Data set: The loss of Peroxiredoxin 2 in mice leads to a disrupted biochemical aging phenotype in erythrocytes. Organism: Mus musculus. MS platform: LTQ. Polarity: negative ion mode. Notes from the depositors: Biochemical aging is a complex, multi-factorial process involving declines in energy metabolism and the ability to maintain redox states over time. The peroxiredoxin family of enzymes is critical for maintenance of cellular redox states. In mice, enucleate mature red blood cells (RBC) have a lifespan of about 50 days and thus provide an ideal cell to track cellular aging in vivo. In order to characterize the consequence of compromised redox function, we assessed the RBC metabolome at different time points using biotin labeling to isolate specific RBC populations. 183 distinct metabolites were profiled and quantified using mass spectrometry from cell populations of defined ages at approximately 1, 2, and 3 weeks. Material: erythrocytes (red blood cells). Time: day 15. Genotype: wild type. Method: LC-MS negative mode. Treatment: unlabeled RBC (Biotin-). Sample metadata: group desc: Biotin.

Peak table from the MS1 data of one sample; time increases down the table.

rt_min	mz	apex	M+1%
5.90	907.2	5.5e3	54
5.90	768.6	5.2e3	-
5.90	828.5	5.1e3	83
5.90	336.3	4.5e3	-
5.90	604.8	4.4e3	-
5.90	796.5	3.9e3	-
5.90	512.2	3.7e3	-
5.90	881.8	3.6e3	-
5.90	672.7	3.5e3	-
5.91	556.1	1.5e4	39
5.91	524.8	1.3e4	-
5.91	542.5	8.2e3	-
5.91	348.4	8.1e3	-
5.91	407.5	7.1e3	-
5.91	523.2	5.1e3	-
5.91	592.4	4.5e3	-
5.91	292.3	3.2e3	-
5.91	715.5	2.6e3	-
5.91	813.5	2.4e3	-
5.92	859.4	1.5e4	-
5.92	168.2	1.2e4	-
5.92	475.5	1.1e4	-
5.92	837.4	9.2e3	-
5.92	748.6	8.7e3	-
5.92	323.3	5.5e3	-
5.92	386.5	5.3e3	-
5.92	508.2	5.2e3	-
5.92	565.6	4.9e3	-
5.92	388.5	4.8e3	-
5.92	637.5	4.5e3	-
5.92	428.7	4.5e3	-
5.92	224.2	4.2e3	-
5.92	705.7	4.2e3	-
5.92	535.0	4.1e3	-
5.92	304.4	3.7e3	-
5.92	430.5	3.7e3	-
5.92	888.6	1.2e4	-
5.92	197.2	1.1e4	-
5.92	848.4	7.1e3	-
5.92	809.2	6.7e3	-
5.92	266.3	6.0e3	-
5.92	901.5	5.2e3	-
5.92	891.3	4.5e3	-
5.92	864.3	4.0e3	-
5.92	534.4	3.7e3	-
5.93	328.8	1.4e4	-
5.93	861.7	1.3e4	58
5.93	678.3	1.1e4	-
5.93	153.2	1.0e4	-
5.93	775.7	8.9e3	-
5.93	377.4	6.5e3	-
5.93	126.2	6.1e3	-
5.93	543.7	5.6e3	-
5.93	592.8	5.0e3	-
5.93	673.6	4.1e3	-
5.93	273.3	3.5e3	-
5.93	391.5	3.1e3	-
5.93	487.3	2.7e3	-
5.94	407.1	1.4e4	-
5.94	187.2	1.2e4	-
5.94	337.4	9.5e3	-
5.94	174.1	6.5e3	-
5.94	639.7	6.0e3	-
5.94	709.3	5.9e3	-
5.94	616.6	5.5e3	-
5.94	738.3	4.6e3	-
5.94	577.8	3.9e3	-
5.94	452.6	3.0e3	-
5.94	326.5	1.1e4	-
5.94	444.0	1.0e4	-
5.94	690.6	8.2e3	-
5.94	441.5	6.1e3	-
5.94	696.0	5.7e3	-
5.94	371.1	5.2e3	-
5.94	247.3	5.0e3	-
5.94	898.2	3.2e3	-
5.95	398.5	1.3e4	-
5.95	821.3	1.0e4	-
5.95	439.4	8.5e3	-
5.95	413.3	7.5e3	-
5.95	375.2	7.2e3	-
5.95	305.4	7.1e3	-
5.95	767.2	6.4e3	-
5.95	824.4	5.6e3	-
5.95	508.5	5.4e3	-
5.95	428.5	5.1e3	-
5.95	905.0	4.4e3	-
5.95	895.0	4.3e3	-
5.95	387.7	3.6e3	-
5.95	682.7	3.2e3	-
5.95	494.8	2.7e3	-
5.96	353.4	1.0e4	-
5.96	209.1	9.8e3	-
5.96	402.2	7.1e3	-
5.96	433.4	5.0e3	-
5.96	677.7	5.0e3	-
5.96	260.2	4.9e3	-
5.96	723.8	3.9e3	-
5.96	263.2	3.7e3	-
5.96	468.4	3.4e3	-
5.96	288.3	2.7e3	-
5.96	694.5	1.0e4	-
5.96	847.7	9.2e3	-
5.96	838.3	6.7e3	-
5.96	639.1	6.5e3	-
5.96	366.6	6.4e3	-
5.96	412.5	6.3e3	-
5.96	664.6	6.0e3	-
5.96	454.5	5.3e3	-
5.96	812.7	4.3e3	-
5.96	520.6	4.1e3	-
5.96	350.6	3.6e3	-
5.96	747.7	3.5e3	-
5.96	335.6	3.2e3	-
5.96	684.3	2.5e3	-
5.97	329.5	1.4e4	-
5.97	399.3	1.2e4	-
5.97	392.2	1.1e4	-
5.97	681.1	1.0e4	-
5.97	786.5	8.4e3	-
5.97	862.2	8.0e3	75
5.97	463.7	7.7e3	-
5.97	703.7	5.3e3	-
5.97	929.5	2.7e3	-
5.97	167.2	1.5e4	-
5.97	212.2	1.2e4	-
5.97	780.2	1.2e4	-
5.97	141.1	1.1e4	-
5.97	251.3	9.5e3	-
5.97	195.1	7.5e3	-
5.97	714.5	5.9e3	-
5.97	389.4	5.8e3	-
5.97	675.8	5.7e3	-
5.97	414.3	4.7e3	-
5.97	466.5	3.6e3	-
5.97	246.2	3.0e3	-
5.97	501.4	2.2e3	-
5.98	822.2	1.3e4	-
5.98	778.1	1.0e4	-
5.98	420.5	9.8e3	-
5.98	505.8	9.4e3	-
5.98	709.5	8.4e3	-
5.98	262.3	7.3e3	-
5.98	889.6	7.0e3	-
5.98	464.2	6.7e3	-
5.98	356.3	6.7e3	-
5.98	877.4	6.2e3	-
5.98	476.7	6.2e3	-
5.98	393.1	6.0e3	-
5.98	360.4	5.0e3	-
5.98	391.0	4.4e3	-
5.98	449.5	4.4e3	-
5.98	840.1	4.4e3	-
5.99	859.2	1.5e4	-
5.99	355.4	1.4e4	-
5.99	397.4	1.3e4	-
5.99	582.2	1.1e4	-
5.99	338.5	1.0e4	-
5.99	464.4	9.9e3	-
5.99	680.1	8.7e3	-
5.99	793.6	7.7e3	-
5.99	688.6	7.3e3	-
5.99	645.4	6.6e3	-
5.99	427.5	5.7e3	-
5.99	192.2	5.5e3	-
5.99	849.4	5.3e3	69
5.99	425.0	5.0e3	-
5.99	752.6	4.8e3	-
5.99	816.4	3.7e3	-
5.99	737.5	2.8e3	-
6.00	817.6	1.0e4	-
6.00	780.7	7.6e3	-
6.00	463.4	7.0e3	-
6.00	564.6	6.9e3	-
6.00	806.5	6.0e3	-
6.00	687.8	5.3e3	-
6.00	667.6	5.1e3	-
6.00	830.2	4.8e3	-
6.00	411.7	4.7e3	-
6.00	140.2	4.6e3	-
6.00	628.5	1.9e3	-
6.00	475.5	1.1e4	-
6.00	286.5	9.9e3	-
6.00	694.2	9.6e3	-
6.00	845.3	9.0e3	-
6.00	807.7	8.6e3	-
6.00	176.2	7.0e3	-
6.00	795.4	6.6e3	-
6.00	335.4	4.9e3	-
6.00	387.1	3.4e3	-
6.01	486.0	1.4e4	-
6.01	270.4	1.3e4	-
6.01	357.1	1.1e4	-
6.01	777.4	9.3e3	-
6.01	407.5	8.1e3	-
6.01	415.2	7.9e3	-
6.01	855.1	5.9e3	-
6.01	260.2	4.4e3	-
6.01	623.7	4.3e3	-
6.01	674.7	3.4e3	-
